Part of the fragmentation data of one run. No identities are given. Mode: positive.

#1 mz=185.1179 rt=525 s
83.0847/6
142.1585/8
145.1038/6
145.9259/6
153.9579/7
168.0612/8
169.9557/5
185.1159/100

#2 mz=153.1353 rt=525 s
111.0474/3
153.1384/100

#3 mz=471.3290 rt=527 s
81.0705/7
82.0730/5
113.0695/6
132.9906/7
140.9592/6
154.1233/9
179.1044/6
188.1143/8
213.1326/7
222.0636/5
229.1053/6
242.1052/6
283.1737/4
314.3802/8
331.1340/9
342.7625/6
357.2396/6
374.9104/5
405.7651/6
413.2077/7
432.8476/4
448.2231/5
453.3382/5
454.4480/5
468.3771/5
469.2132/8
469.3634/9
471.3281/100

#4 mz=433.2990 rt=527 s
98.9848/16
115.0737/7
119.0867/8
139.0776/10
140.0727/7
164.9870/46
176.9800/7
178.9963/44
180.0058/12
180.9792/34
190.9048/7
194.9973/28
195.9968/12
196.9857/9
197.0145/24
199.0042/9
213.0061/9
214.9835/8
221.1136/6
227.0725/8
267.0941/7
268.0180/9
277.1759/8
321.1366/8
393.1893/7
400.1625/9
413.2897/12
433.3017/100

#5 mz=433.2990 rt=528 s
81.0680/4
89.0645/6
141.0524/4
164.9830/27
165.9859/10
166.9628/4
173.9593/4
179.0001/34
180.0045/21
180.9794/30
183.0002/7
194.9944/38
195.9940/9
197.0128/12
198.0060/4
210.9877/10
213.0091/14
214.9857/7
230.0003/5
249.0849/7
263.0938/8
265.0837/5
267.0900/13
276.7941/4
281.1025/9
349.2081/5
352.1779/6
433.2992/100

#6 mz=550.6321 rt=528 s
99.0788/2
115.9598/2
117.0872/3
133.0865/3
151.0443/2
175.1316/13
182.9662/2
183.1895/2
213.1098/2
233.1755/5
234.1790/2
265.0522/2
282.2511/2
282.2746/2
298.3492/11
307.0232/2
327.7931/2
367.3566/2
376.3411/2
455.8764/3
494.0050/2
534.5242/2
535.5188/3
543.3898/3
548.0496/2
548.4727/2
548.6152/2
550.6302/100

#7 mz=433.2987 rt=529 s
164.9861/26
165.9883/10
179.0011/50
180.0019/14
180.9816/27
181.9776/6
182.9597/4
182.9933/7
194.9949/22
195.9965/6
197.0116/20
198.9893/14
202.8638/3
211.0009/3
212.9997/16
214.9835/6
229.0006/5
230.0029/4
236.0552/3
249.0808/6
265.0819/3
267.0941/11
269.0791/3
281.1037/4
349.1900/4
415.2421/4
431.2715/4
433.2993/100

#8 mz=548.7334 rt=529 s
81.0350/22
83.0829/20
105.0728/16
108.0847/22
117.0930/100
123.1156/20
175.1353/83
186.1240/18
221.9430/17
224.1755/26
233.1711/28
233.9246/17
243.9376/21
263.1355/18
281.3098/19
283.1702/18
283.2809/16
296.2623/48
298.3500/26
300.3010/19
302.2582/16
309.1561/24
335.2479/25
348.0016/19
382.2632/16
494.0046/19
504.9028/17
545.3818/20

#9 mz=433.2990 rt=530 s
119.0849/3
164.9843/17
166.9789/4
179.0015/39
180.0005/6
180.9808/9
181.9806/4
182.9942/6
194.9954/13
195.9990/5
196.9798/2
197.0115/17
198.0099/2
198.9924/8
210.9931/5
213.0056/11
214.9889/5
215.9894/2
229.0038/5
249.0799/3
263.0966/2
267.0923/6
281.1077/6
283.0945/2
351.1819/3
431.1943/2
431.3029/2
433.2981/100

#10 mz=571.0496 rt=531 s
87.0419/24
106.9613/23
108.0821/28
174.0807/26
186.1392/39
191.9038/27
193.0532/29
215.1672/33
226.0839/27
243.1140/26
251.1816/24
262.1331/28
283.2762/26
291.1947/50
306.2244/39
316.3432/26
351.2295/29
371.2475/24
372.3568/28
390.0987/31
391.0147/37
533.3136/24
551.2246/26
564.2613/28
568.3021/33
568.4139/31
569.3023/44
571.0574/100

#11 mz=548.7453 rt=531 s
87.0441/15
117.0906/58
119.0879/13
124.0914/18
135.1180/13
146.1115/13
175.1348/100
177.1197/15
207.0342/15
215.1510/19
218.1816/14
233.1787/42
234.1735/21
257.8528/14
261.1642/15
291.2220/27
295.0743/14
298.3456/40
310.2499/15
349.2695/17
355.2103/15
406.8846/12
407.3128/22
434.2145/15
448.1167/13
467.3311/13
490.3220/17
546.3743/13

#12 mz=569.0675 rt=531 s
81.0261/26
87.0427/22
89.0703/26
101.0801/40
107.0543/21
115.0740/20
125.1343/34
203.8718/24
207.7632/23
215.1661/25
243.7723/24
267.0378/19
267.1863/24
273.1906/29
281.0438/19
282.2430/24
282.2846/100
283.2831/50
310.3091/56
331.2025/22
363.7225/19
490.7809/22
543.3497/22
553.3070/23
565.5807/22
566.3443/23
566.5875/31
567.3580/25

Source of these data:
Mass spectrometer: maXis
Study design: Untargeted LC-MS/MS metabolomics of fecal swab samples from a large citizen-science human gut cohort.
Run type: blank
Data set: AmericanGut3K dataset
